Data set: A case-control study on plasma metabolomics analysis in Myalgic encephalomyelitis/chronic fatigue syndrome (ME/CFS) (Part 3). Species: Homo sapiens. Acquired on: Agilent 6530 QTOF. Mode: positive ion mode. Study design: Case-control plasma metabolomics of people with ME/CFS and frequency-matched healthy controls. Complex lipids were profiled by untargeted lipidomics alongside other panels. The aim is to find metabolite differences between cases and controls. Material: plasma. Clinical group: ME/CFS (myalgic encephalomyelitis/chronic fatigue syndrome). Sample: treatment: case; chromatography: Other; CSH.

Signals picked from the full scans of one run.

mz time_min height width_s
206.093 6.38 3.2e3 18
786.629 6.39 5.9e3 6
338.092 6.39 4.8e3 15
250.987 6.39 2.6e3 7
162.118 6.40 2.8e3 16
269.250 6.41 2.8e3 4
413.264 6.42 5.0e3 37
746.576 6.42 4.1e3 7
381.291 6.42 2.5e3 9
390.279 6.42 2.3e3 4
383.327 6.42 2.3e3 12
670.595 6.42 4.6e3 5
230.140 6.42 4.4e3 6
776.641 6.42 3.3e3 6
558.488 6.42 3.3e3 8
748.041 6.42 3.2e3 21
228.104 6.43 4.0e3 12
551.928 6.43 3.7e3 39
199.172 6.43 3.3e3 16
254.243 6.43 2.9e3 10
214.090 6.43 2.8e3 3
136.067 6.43 2.5e3 3
838.630 6.43 2.5e3 11
642.547 6.44 5.9e3 3
601.522 6.44 4.8e3 6
200.074 6.44 3.5e3 20
760.598 6.44 3.4e3 13
239.147 6.44 3.2e3 12
586.508 6.44 2.9e3 3
283.265 6.44 2.6e3 3
614.559 6.44 2.3e3 5
879.610 6.45 3.6e3 5
643.566 6.45 3.4e3 4
551.923 6.45 3.1e3 7
641.510 6.46 1.1e4 5
678.600 6.46 7.7e3 6
692.616 6.46 7.6e3 6
628.563 6.46 6.2e3 6
831.689 6.46 5.3e3 7
369.350 6.46 5.1e3 6
